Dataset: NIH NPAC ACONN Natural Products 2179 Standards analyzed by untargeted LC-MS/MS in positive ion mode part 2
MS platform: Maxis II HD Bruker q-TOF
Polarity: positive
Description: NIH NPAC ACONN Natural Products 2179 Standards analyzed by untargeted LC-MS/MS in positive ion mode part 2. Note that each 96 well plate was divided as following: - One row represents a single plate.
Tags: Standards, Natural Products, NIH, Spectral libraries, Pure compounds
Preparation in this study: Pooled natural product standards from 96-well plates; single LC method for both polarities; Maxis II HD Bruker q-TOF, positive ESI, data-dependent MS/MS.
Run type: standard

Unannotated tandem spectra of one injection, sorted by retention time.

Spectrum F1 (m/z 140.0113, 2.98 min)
Product m/z	abundance
76.963	0.069
80.991	0.308
81.015	0.155
90.992	0.146
97.007	0.433
99.003	1.000
104.961	0.114
106.953	0.048
110.010	0.146
116.971	0.061
117.012	0.145
118.002	0.161
120.988	0.083
124.960	0.284
125.000	0.066
125.968	0.064

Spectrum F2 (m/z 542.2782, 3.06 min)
Product m/z	abundance
119.084	0.030
133.101	0.041
145.102	0.037
157.100	0.048
173.134	0.027
178.053	0.034
185.131	0.039
188.071	0.026
190.052	0.038
204.067	0.049
218.082	0.033
226.087	0.026
270.116	0.049
330.148	0.028
386.213	0.080
404.223	0.254
405.226	0.049
422.232	0.033
440.243	0.027
527.254	0.101
528.258	0.033
542.277	1.000

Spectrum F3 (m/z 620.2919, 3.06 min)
Product m/z	abundance
133.102	0.030
270.114	0.031
386.212	0.047
404.225	0.167
405.222	0.037
527.252	0.062
542.278	1.000
543.282	0.246
544.280	0.037

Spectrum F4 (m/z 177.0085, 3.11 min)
Product m/z	abundance
76.999	0.051
77.991	0.081
86.003	0.305
86.994	0.090
87.997	0.062
95.009	1.000
96.006	0.395
97.002	0.075
97.998	0.047
104.014	0.479
105.013	0.081
106.011	0.035
107.001	0.035
108.995	0.048
116.007	0.185
117.004	0.201
118.001	0.117
125.011	0.094
126.008	0.068
146.008	0.044
147.006	0.121

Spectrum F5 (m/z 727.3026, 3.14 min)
Product m/z	abundance
79.021	1.000
136.975	0.122
149.061	0.127
154.985	0.170
157.103	0.175
177.097	0.125
181.087	0.940
182.086	0.123
213.079	0.106
241.099	0.145
297.114	0.240
315.130	0.298
361.151	0.136
371.151	0.111
379.155	0.124
381.206	0.128
407.151	0.131
423.220	0.174
425.163	0.150
443.167	0.242
449.158	0.155
517.212	0.149

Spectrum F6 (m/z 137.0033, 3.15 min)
Product m/z	abundance
74.976	0.039
77.987	0.199
78.989	0.034
86.001	0.180
86.993	0.882
87.074	0.034
87.929	0.063
87.995	0.041
89.052	0.034
95.009	1.000
95.998	0.447
96.988	0.035
97.003	0.090
99.002	0.057
104.014	0.760
108.014	0.069
116.007	0.120

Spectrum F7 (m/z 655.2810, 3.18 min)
Product m/z	abundance
79.021	0.823
109.101	0.070
133.102	0.087
171.117	0.084
185.134	0.109
197.134	0.135
199.149	0.146
225.166	0.117
333.190	0.091
347.203	0.068
357.184	0.095
375.196	0.184
393.209	0.158
395.224	0.096
403.192	0.219
411.216	0.096
421.203	0.534
422.202	0.125
439.214	1.000
440.215	0.149
457.225	0.202
499.234	0.077

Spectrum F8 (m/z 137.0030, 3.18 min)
Product m/z	abundance
74.921	0.038
76.999	0.052
77.896	0.052
77.988	0.226
86.001	0.281
86.975	0.099
86.993	0.608
87.927	0.059
87.992	0.098
95.009	1.000
95.998	0.748
96.082	0.079
97.003	0.136
99.003	0.049
104.014	0.729
107.991	0.054
108.988	0.044
116.005	0.247
120.968	0.054

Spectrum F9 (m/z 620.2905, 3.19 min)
Product m/z	abundance
178.050	0.034
204.066	0.034
386.216	0.047
404.223	0.180
405.228	0.042
422.235	0.031
527.254	0.068
542.278	1.000
543.280	0.271
544.283	0.031

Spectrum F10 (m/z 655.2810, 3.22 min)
Product m/z	abundance
79.021	1.000
109.102	0.163
119.085	0.153
173.130	0.165
183.114	0.167
185.135	0.140
199.145	0.253
223.118	0.135
309.194	0.138
329.189	0.157
343.165	0.150
365.208	0.143
375.199	0.330
393.204	0.136
395.224	0.221
403.190	0.379
407.188	0.148
421.207	0.503
422.205	0.172
439.216	0.833
440.218	0.188
457.229	0.145

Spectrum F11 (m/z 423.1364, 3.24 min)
Product m/z	abundance
131.087	0.094
134.979	0.215
143.084	0.108
152.991	0.399
159.035	0.307
162.978	0.094
170.998	0.184
177.045	0.502
195.053	1.000
212.996	0.262
213.071	0.097
213.091	0.100
237.048	0.749
241.094	0.123
247.113	0.100
255.059	0.854
277.104	0.095
294.083	0.093
297.051	0.392
331.173	0.138
389.180	0.168
407.180	0.103

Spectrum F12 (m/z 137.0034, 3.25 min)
Product m/z	abundance
74.009	0.036
77.988	0.176
78.081	0.038
81.997	0.036
86.006	0.333
86.109	0.037
86.992	0.612
88.000	0.077
94.987	0.041
95.009	0.817
95.113	0.050
95.999	1.000
96.997	0.078
98.990	0.044
102.955	0.036
104.013	0.567
105.013	0.061
106.998	0.042
108.009	0.039
116.007	0.223
116.991	0.043
125.012	0.044

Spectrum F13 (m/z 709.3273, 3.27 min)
Product m/z	abundance
79.020	0.268
153.092	0.093
171.117	0.146
195.117	0.094
209.133	0.185
245.132	0.090
303.142	0.113
307.136	0.113
321.148	0.123
337.179	0.113
345.181	0.117
353.214	0.285
359.201	0.143
363.198	0.368
377.211	0.275
381.212	0.310
405.204	0.540
406.213	0.116
423.219	1.000
424.214	0.169
511.267	0.088
529.285	0.107

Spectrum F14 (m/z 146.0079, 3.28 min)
Product m/z	abundance
70.957	0.096
73.937	0.086
76.998	0.123
86.001	0.170
86.066	0.125
86.993	0.155
87.066	0.086
87.997	0.130
90.947	0.335
92.947	0.151
95.008	0.469
95.998	0.492
104.014	1.000
106.980	0.136
108.976	0.087
110.063	0.086
116.974	0.119
123.964	0.099
125.011	0.105
134.918	0.111
136.913	0.086
136.937	0.105

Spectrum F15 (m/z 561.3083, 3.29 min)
Product m/z	abundance
135.081	0.146
163.078	0.094
173.130	0.083
191.072	0.147
197.130	0.071
207.118	0.067
225.165	0.089
235.111	0.068
317.159	0.064
331.209	0.093
345.198	0.087
349.217	0.064
359.202	0.434
376.201	0.124
391.228	0.822
392.231	0.223
409.236	0.111
469.268	0.076
470.266	0.064
529.281	1.000
530.282	0.260
561.308	0.081

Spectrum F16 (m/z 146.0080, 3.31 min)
Product m/z	abundance
72.934	0.064
76.999	0.091
77.987	0.315
86.002	0.275
86.993	0.400
87.990	0.084
90.947	0.090
94.986	0.103
95.009	1.000
96.002	0.224
97.001	0.132
104.014	0.204
108.960	0.072
116.907	0.119
116.974	0.084
118.927	0.072
119.997	0.063
123.993	0.176
124.987	0.109
134.918	0.074
135.923	0.208
142.913	0.058

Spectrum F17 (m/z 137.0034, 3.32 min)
Product m/z	abundance
72.944	0.036
76.997	0.079
77.988	0.320
86.003	0.136
86.993	0.807
87.933	0.031
95.008	1.000
95.998	0.657
99.003	0.038
102.951	0.049
104.014	0.380
105.004	0.039
107.044	0.035
107.992	0.065
108.011	0.052
111.006	0.042
116.006	0.184
116.996	0.050
125.011	0.171

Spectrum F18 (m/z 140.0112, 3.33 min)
Product m/z	abundance
79.019	0.544
80.992	0.235
88.993	0.305
95.979	0.360
97.009	1.000
97.997	0.466
98.989	0.248
99.004	0.335
109.976	0.273
110.008	0.161
124.965	0.902
124.989	0.337
127.992	0.341
129.970	0.212

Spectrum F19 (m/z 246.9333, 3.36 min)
Product m/z	abundance
90.902	0.447
108.916	0.190
110.985	0.073
125.003	0.073
125.972	0.056
126.925	0.061
140.996	0.117
141.920	0.048
143.013	0.190
143.984	0.305
153.895	0.532
159.008	1.000
161.996	0.057
168.917	0.333
168.991	0.259
171.905	0.748
186.929	0.629
187.003	0.520
187.930	0.051
188.925	0.054
189.915	0.251
204.938	0.167

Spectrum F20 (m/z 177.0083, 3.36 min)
Product m/z	abundance
76.998	0.068
77.988	0.036
86.004	0.221
86.999	0.192
95.009	1.000
96.004	0.302
104.014	0.467
105.009	0.064
108.995	0.042
116.006	0.219
117.003	0.209
118.000	0.104
125.011	0.201
126.009	0.099
146.010	0.031
147.006	0.112

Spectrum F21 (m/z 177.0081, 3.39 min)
Product m/z	abundance
77.000	0.047
77.996	0.044
86.003	0.441
86.993	0.111
87.992	0.046
95.008	1.000
96.006	0.377
97.002	0.062
104.014	0.378
105.012	0.140
106.012	0.035
107.998	0.054
108.996	0.072
116.005	0.230
117.003	0.192
118.001	0.067
125.010	0.151
126.010	0.057
146.007	0.092
147.005	0.122

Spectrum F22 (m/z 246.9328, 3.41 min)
Product m/z	abundance
80.991	0.074
90.901	0.291
97.007	0.136
108.913	0.159
110.911	0.089
125.002	0.151
125.971	0.117
126.925	0.118
140.997	0.216
143.012	0.367
143.983	0.216
153.894	0.602
154.896	0.078
159.008	0.981
168.917	0.556
168.989	0.351
171.905	0.935
172.906	0.097
186.927	1.000
187.000	0.651
189.914	0.333
204.935	0.067

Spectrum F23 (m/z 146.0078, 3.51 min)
Product m/z	abundance
69.933	0.242
77.002	0.278
77.974	0.324
86.003	0.296
86.990	0.854
87.910	0.191
87.997	0.528
88.954	0.208
90.945	0.486
95.006	0.993
95.997	0.635
100.075	0.341
100.943	0.193
104.017	1.000
106.920	0.233
106.992	0.319
108.009	0.460
109.990	0.365
116.007	0.685
123.993	0.414
125.016	0.479
134.920	0.300

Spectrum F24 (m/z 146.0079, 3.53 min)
Product m/z	abundance
73.929	0.111
77.989	0.210
79.019	0.095
85.992	0.208
86.993	0.329
87.990	0.287
89.970	0.109
90.945	0.155
91.946	0.155
95.010	1.000
96.998	0.109
104.012	0.232
105.016	0.112
106.928	0.102
108.014	0.123
108.954	0.088
114.980	0.141
116.909	0.115
123.965	0.097
125.012	0.143
134.918	0.234
137.935	0.150

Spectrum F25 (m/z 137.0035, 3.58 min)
Product m/z	abundance
76.998	0.107
77.987	0.306
79.020	0.051
86.004	0.311
86.993	0.851
87.096	0.042
88.000	0.120
91.056	0.034
93.059	0.045
95.009	0.899
95.999	1.000
97.004	0.115
101.848	0.036
103.921	0.033
104.014	0.726
105.002	0.065
116.006	0.113
125.010	0.074

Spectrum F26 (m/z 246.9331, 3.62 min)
Product m/z	abundance
90.903	0.209
107.004	0.054
108.914	0.250
124.086	0.089
125.001	0.071
127.982	0.053
140.995	0.183
143.012	0.264
143.958	0.078
143.984	0.336
153.894	0.440
159.008	0.553
168.071	0.048
168.917	0.512
168.992	0.274
170.914	0.049
171.904	1.000
186.928	0.942
187.000	0.280
189.914	0.320
190.918	0.048
204.939	0.088

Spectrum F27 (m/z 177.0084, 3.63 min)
Product m/z	abundance
86.004	0.110
86.999	0.066
87.998	0.043
88.995	0.030
91.053	0.084
95.009	1.000
96.007	0.305
97.005	0.081
104.014	0.440
105.014	0.132
106.010	0.065
106.999	0.038
108.995	0.098
116.006	0.167
116.967	0.031
117.003	0.129
118.002	0.096
125.010	0.124
146.007	0.066
147.007	0.080

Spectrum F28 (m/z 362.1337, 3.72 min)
Product m/z	abundance
79.023	0.147
98.975	0.548
116.986	0.841
119.088	0.156
134.997	0.775
143.084	0.095
153.007	0.401
156.090	0.080
159.118	0.240
171.076	0.091
176.989	0.659
179.085	0.090
180.097	0.085
195.001	1.000
197.135	0.079
199.148	0.090
209.133	0.098
213.010	0.421
223.149	0.122
255.003	0.134
255.204	0.106
283.210	0.203

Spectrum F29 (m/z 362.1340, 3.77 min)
Product m/z	abundance
95.019	0.110
98.975	0.561
105.071	0.106
116.984	0.729
119.086	0.311
134.996	0.579
149.103	0.096
153.009	0.302
176.989	0.772
194.097	0.141
195.002	1.000
199.145	0.097
201.160	0.128
205.106	0.108
213.013	0.226
215.011	0.105
227.105	0.103
227.184	0.098
254.200	0.097
261.134	0.101
281.194	0.160
335.239	0.093

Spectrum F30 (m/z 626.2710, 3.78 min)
Product m/z	abundance
134.997	0.270
156.098	0.206
161.065	0.199
171.117	0.218
184.123	0.171
194.996	0.700
211.070	0.240
213.009	0.321
213.127	0.267
255.002	0.271
255.208	0.280
283.205	0.356
324.132	0.188
373.214	0.329
391.228	1.000
392.231	0.214
398.188	0.173
409.248	0.269
483.206	0.434
489.200	0.234
507.207	0.505
525.214	0.458

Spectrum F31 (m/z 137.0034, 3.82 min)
Product m/z	abundance
74.014	0.064
77.002	0.106
77.988	0.145
83.014	0.065
86.003	0.159
86.993	0.792
87.927	0.098
89.992	0.071
95.009	1.000
95.997	0.595
96.117	0.050
97.991	0.052
101.999	0.157
102.951	0.041
104.014	0.310
106.996	0.064
108.013	0.069
109.985	0.083
116.006	0.069
116.994	0.065
125.011	0.063
126.011	0.052

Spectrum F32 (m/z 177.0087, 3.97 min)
Product m/z	abundance
76.998	0.041
86.003	0.256
86.998	0.152
91.055	0.058
95.009	1.000
96.006	0.418
97.005	0.047
104.014	0.271
105.011	0.107
108.995	0.065
116.006	0.183
117.002	0.174
118.000	0.035
125.010	0.113
126.011	0.063
138.006	0.040
147.003	0.072

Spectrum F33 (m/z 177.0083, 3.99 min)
Product m/z	abundance
76.999	0.069
77.983	0.042
86.004	0.271
86.995	0.081
87.997	0.133
91.054	0.046
95.009	1.000
96.004	0.279
97.002	0.074
102.953	0.038
104.014	0.645
105.010	0.126
106.012	0.056
106.999	0.034
108.004	0.043
116.005	0.210
117.003	0.095
117.998	0.060
125.011	0.129
126.008	0.137
146.008	0.074
147.007	0.115

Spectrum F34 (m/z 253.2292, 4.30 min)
Product m/z	abundance
71.042	0.060
71.059	0.256
99.053	0.038
115.950	0.060
119.054	0.044
125.070	0.060
138.937	0.045
146.958	0.051
154.943	0.058
156.957	0.056
159.121	0.040
159.889	0.053
170.916	0.169
174.910	0.066
175.893	0.043
182.194	0.064
188.925	0.070
189.928	0.044
190.926	0.041
193.962	0.050
206.939	0.081
253.229	1.000

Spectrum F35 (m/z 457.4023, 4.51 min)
Product m/z	abundance
95.084	0.048
110.062	0.037
128.069	0.149
129.076	0.030
183.174	0.054
200.201	0.052
226.217	0.042
240.195	0.041
240.233	1.000
241.237	0.080
309.258	0.030
327.264	0.055
345.279	0.069
457.401	0.480

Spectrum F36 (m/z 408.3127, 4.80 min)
Product m/z	abundance
81.000	0.164
81.020	0.148
94.026	0.551
109.064	0.086
116.994	0.106
135.992	0.074
164.103	0.271
166.018	0.099
176.992	0.077
189.171	0.105
192.136	0.087
206.115	0.069
221.178	0.271
248.162	0.076
249.172	0.100
250.181	1.000
251.182	0.295
266.133	0.081
266.171	0.520
299.834	0.092
326.793	0.119
362.300	0.074

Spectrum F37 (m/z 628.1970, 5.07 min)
Product m/z	abundance
73.045	0.257
91.057	0.312
167.057	0.234
223.064	0.620
225.043	1.000
226.046	0.155
266.998	0.084
281.054	0.144
283.030	0.130
285.011	0.605
286.012	0.119
299.062	0.962
300.062	0.208
301.060	0.101
303.023	0.087
355.072	0.848
356.069	0.171
357.069	0.142
359.028	0.200
371.103	0.554
372.103	0.146
429.089	0.165

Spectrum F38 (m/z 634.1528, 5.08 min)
Product m/z	abundance
108.087	0.016
156.067	0.013
172.022	0.014
177.112	0.014
189.003	0.021
233.008	0.016
301.105	0.014
332.995	0.020
350.141	0.016
359.058	0.018
361.072	0.016
374.091	0.045
401.319	0.013
405.022	0.015
415.964	0.015
421.318	0.013
445.397	0.014
456.330	0.025
475.182	0.031
476.329	0.013
617.148	0.020
634.151	1.000

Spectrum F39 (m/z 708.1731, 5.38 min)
Product m/z	abundance
73.046	0.018
100.993	0.013
191.004	0.016
219.982	0.014
224.071	0.017
225.067	0.033
285.045	0.015
297.090	0.012
300.070	0.018
304.071	0.014
337.207	0.013
340.359	0.014
357.067	0.014
358.077	0.015
371.167	0.015
381.304	0.022
412.377	0.014
456.393	0.015
578.082	0.015
690.826	0.013
706.087	0.014
708.172	1.000

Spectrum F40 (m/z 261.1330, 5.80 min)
Product m/z	abundance
103.056	0.142
103.943	0.064
107.051	0.069
123.074	0.082
124.046	0.059
135.084	0.064
142.944	0.063
147.971	0.055
149.096	0.069
152.060	0.057
154.948	0.106
155.119	0.088
156.962	0.091
162.899	0.060
170.995	0.142
174.070	0.065
194.013	0.075
204.134	0.061
220.167	0.079
221.903	0.055
230.865	0.084
261.132	1.000

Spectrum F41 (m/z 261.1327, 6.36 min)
Product m/z	abundance
91.054	0.116
97.092	0.046
105.912	0.040
106.924	0.037
107.051	0.048
118.077	0.037
126.968	0.051
128.972	0.062
146.074	0.053
149.055	0.056
152.982	0.052
156.961	0.054
161.094	0.056
164.108	0.036
170.996	0.099
176.001	0.046
176.062	0.045
185.822	0.050
215.108	0.038
220.877	0.053
246.900	0.040
261.132	1.000

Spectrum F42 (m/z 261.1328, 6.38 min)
Product m/z	abundance
76.919	0.039
79.021	0.097
105.069	0.048
107.051	0.036
131.091	0.047
132.060	0.041
134.955	0.050
147.077	0.037
152.946	0.037
154.945	0.041
161.100	0.048
170.996	0.134
176.000	0.036
179.107	0.036
189.003	0.060
194.018	0.052
199.056	0.040
200.949	0.038
206.086	0.037
210.857	0.036
215.079	0.047
261.131	1.000

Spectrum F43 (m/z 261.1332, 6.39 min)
Product m/z	abundance
92.950	0.043
116.917	0.065
116.973	0.086
119.048	0.043
123.067	0.034
128.058	0.036
132.052	0.033
133.066	0.043
142.080	0.064
146.056	0.046
149.083	0.032
164.084	0.040
170.994	0.207
176.015	0.039
184.939	0.040
200.941	0.041
202.951	0.036
205.115	0.035
219.201	0.045
220.870	0.033
245.153	0.032
261.131	1.000

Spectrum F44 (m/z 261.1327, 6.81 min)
Product m/z	abundance
90.953	0.029
109.105	0.025
123.114	0.034
132.058	0.025
145.063	0.067
152.985	0.049
154.948	0.054
159.093	0.029
164.110	0.030
166.957	0.042
170.996	0.126
172.958	0.028
173.095	0.021
192.873	0.038
201.956	0.023
219.095	0.035
221.932	0.023
237.999	0.032
243.087	0.027
243.901	0.031
246.908	0.030
261.132	1.000

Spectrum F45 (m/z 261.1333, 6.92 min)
Product m/z	abundance
93.035	0.055
107.050	0.043
109.049	0.042
110.060	0.044
119.051	0.034
126.966	0.034
141.069	0.042
141.947	0.039
154.932	0.042
160.088	0.045
161.118	0.035
170.995	0.053
176.107	0.050
180.985	0.032
182.937	0.029
189.085	0.037
211.875	0.045
217.070	0.035
220.872	0.046
238.882	0.050
245.067	0.058
261.130	1.000

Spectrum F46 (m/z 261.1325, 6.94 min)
Product m/z	abundance
92.944	0.025
105.073	0.040
116.973	0.076
119.051	0.028
120.087	0.022
128.063	0.022
133.064	0.022
135.002	0.036
154.954	0.025
162.051	0.037
162.976	0.026
165.119	0.030
170.996	0.153
171.119	0.025
192.095	0.031
195.016	0.023
198.952	0.034
206.129	0.028
228.897	0.030
238.876	0.024
256.892	0.046
261.132	1.000

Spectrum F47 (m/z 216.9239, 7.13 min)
Product m/z	abundance
80.945	1.000
93.958	0.335
94.065	0.456
148.941	0.332
171.947	0.212

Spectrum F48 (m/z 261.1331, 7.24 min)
Product m/z	abundance
91.053	0.044
92.946	0.036
105.063	0.044
107.050	0.045
122.921	0.032
132.066	0.055
133.973	0.034
145.060	0.039
146.074	0.028
152.950	0.030
158.966	0.025
161.089	0.036
165.110	0.026
170.997	0.120
176.002	0.031
179.060	0.030
180.995	0.045
194.012	0.047
220.173	0.026
228.892	0.042
245.057	0.033
261.132	1.000

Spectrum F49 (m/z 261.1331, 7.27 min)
Product m/z	abundance
91.054	0.084
92.947	0.083
106.040	0.050
119.039	0.029
121.062	0.048
123.044	0.078
132.935	0.036
145.065	0.061
147.080	0.048
155.092	0.079
161.098	0.042
166.961	0.038
170.995	0.044
191.004	0.040
192.949	0.033
194.013	0.111
202.054	0.044
210.882	0.129
214.042	0.046
234.901	0.037
247.092	0.032
261.132	1.000

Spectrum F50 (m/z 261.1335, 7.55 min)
Product m/z	abundance
105.070	0.064
107.054	0.047
116.143	0.049
131.048	0.040
132.983	0.028
133.064	0.043
136.078	0.024
137.031	0.043
149.060	0.033
152.953	0.044
156.953	0.039
170.980	0.041
172.957	0.038
175.994	0.074
189.068	0.035
189.092	0.074
192.789	0.047
213.039	0.031
216.032	0.031
256.892	0.044
261.131	1.000

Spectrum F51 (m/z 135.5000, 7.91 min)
Product m/z	abundance
71.942	0.096
72.936	0.343
77.987	0.116
86.992	0.214
87.902	0.049
87.928	0.101
90.947	1.000
94.893	0.072
95.008	0.570
95.998	0.528
97.994	0.128
100.942	0.233
104.004	0.140
104.015	0.133
107.989	0.117
108.956	0.123
125.002	0.079
131.971	0.085

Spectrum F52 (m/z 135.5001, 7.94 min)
Product m/z	abundance
70.958	0.111
72.936	0.455
77.974	0.044
86.003	0.121
86.991	0.145
87.905	0.083
88.912	0.087
90.948	0.696
95.009	1.000
95.998	0.546
97.009	0.064
97.994	0.098
100.941	0.113
104.015	0.216
108.957	0.256
109.962	0.048
114.987	0.055
116.909	0.105
117.000	0.049
127.976	0.053
132.016	0.070
133.092	0.067

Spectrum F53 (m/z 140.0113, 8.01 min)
Product m/z	abundance
78.996	0.198
79.982	0.075
80.991	0.230
81.028	0.077
87.990	0.101
88.992	0.226
95.031	0.064
95.998	0.067
97.006	1.000
99.002	0.815
104.023	0.142
106.010	0.097
106.953	0.069
107.006	0.098
117.012	0.109
119.014	0.101
120.020	0.073
124.964	0.505
125.972	0.059
125.999	0.088
127.991	0.092
131.995	0.151

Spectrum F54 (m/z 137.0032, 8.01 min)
Product m/z	abundance
77.988	0.175
78.992	0.091
86.003	0.283
86.993	0.837
88.000	0.086
95.009	1.000
95.999	0.612
97.003	0.079
99.005	0.046
102.948	0.049
104.014	0.439
105.018	0.030
107.000	0.031
108.011	0.049
116.006	0.184
117.002	0.051
125.012	0.080

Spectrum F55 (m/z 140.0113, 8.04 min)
Product m/z	abundance
78.968	0.068
78.996	0.298
79.022	0.218
80.995	0.161
87.956	0.051
88.964	0.057
88.989	0.057
92.984	0.141
97.008	0.674
99.002	1.000
101.995	0.074
109.007	0.085
110.010	0.073
114.084	0.112
117.010	0.129
118.000	0.054
118.015	0.111
119.014	0.086
124.964	0.123
125.000	0.105
125.972	0.123
127.954	0.060

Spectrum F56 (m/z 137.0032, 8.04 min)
Product m/z	abundance
77.988	0.235
78.997	0.038
86.004	0.215
86.993	0.591
87.929	0.036
95.009	1.000
95.999	0.711
97.003	0.075
102.950	0.035
104.014	0.444
108.012	0.037
116.006	0.167
117.998	0.030
125.010	0.124

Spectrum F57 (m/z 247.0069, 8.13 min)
Product m/z	abundance
78.999	0.061
79.021	0.037
90.903	0.080
97.006	0.051
99.000	0.042
125.001	0.210
125.973	0.068
127.989	0.080
140.996	0.187
143.013	0.542
143.983	0.279
153.894	0.246
159.007	1.000
168.917	0.151
168.992	0.240
171.905	0.292
185.008	0.054
186.929	0.546
187.001	0.767
188.928	0.032
189.913	0.041

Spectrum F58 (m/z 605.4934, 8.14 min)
Product m/z	abundance
95.011	0.115
137.925	0.069
150.949	0.067
152.947	0.675
154.947	0.062
155.935	0.225
168.961	0.097
170.959	1.000
173.943	0.108
188.970	0.183
247.932	0.114
321.931	0.061
527.479	0.056
536.490	0.106
545.488	0.937
545.990	0.233
546.489	0.110
555.487	0.078
565.962	0.063
566.479	0.097
566.980	0.071
575.489	0.142

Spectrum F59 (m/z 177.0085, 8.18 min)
Product m/z	abundance
76.999	0.059
86.004	0.292
86.997	0.140
87.994	0.031
95.009	1.000
96.006	0.338
97.004	0.096
104.014	0.610
105.014	0.147
107.002	0.055
107.999	0.038
108.995	0.092
109.994	0.037
116.006	0.344
117.003	0.165
118.000	0.148
125.013	0.068
126.009	0.052
146.009	0.067
147.008	0.105
156.976	0.032

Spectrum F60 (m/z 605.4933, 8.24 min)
Product m/z	abundance
135.927	0.043
137.925	0.111
152.947	0.455
153.940	0.062
155.934	0.198
170.958	1.000
172.958	0.038
188.968	0.184
247.942	0.064
321.931	0.089
342.921	0.058
431.942	0.056
433.949	0.053
536.485	0.156
536.986	0.056
545.488	0.809
545.989	0.218
546.487	0.133
565.967	0.075
566.481	0.046
575.489	0.158
575.989	0.065

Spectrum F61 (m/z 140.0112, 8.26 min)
Product m/z	abundance
77.987	0.076
78.997	0.603
80.993	0.167
86.999	0.100
88.962	0.070
88.994	0.389
90.980	0.066
92.988	0.075
97.008	1.000
99.004	0.261
101.993	0.081
104.944	0.068
108.953	0.102
109.078	0.078
109.979	0.075
110.009	0.188
117.012	0.058
118.992	0.070
122.977	0.149
124.965	0.170
125.003	0.101
125.969	0.089

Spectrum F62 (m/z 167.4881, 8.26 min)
Product m/z	abundance
72.937	0.117
79.020	0.140
87.018	0.127
90.948	0.162
100.001	0.499
101.999	0.802
108.017	0.349
109.007	0.242
111.004	0.204
116.910	0.102
120.940	0.097
120.982	0.179
123.990	0.135
134.921	0.329
134.956	1.000
135.929	0.098
138.020	0.095
138.952	0.095
150.952	0.120
152.967	0.306
153.940	0.096
155.955	0.103

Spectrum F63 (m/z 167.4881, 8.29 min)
Product m/z	abundance
72.938	0.250
78.014	0.161
79.019	0.361
87.021	0.153
90.946	0.427
92.990	0.316
95.009	0.236
97.007	0.178
100.000	0.646
100.993	0.221
101.999	0.552
108.017	0.792
109.009	0.238
111.003	0.247
116.908	0.191
117.021	0.148
123.992	0.362
134.919	0.350
134.957	0.976
138.994	0.395
150.952	0.263
152.966	1.000
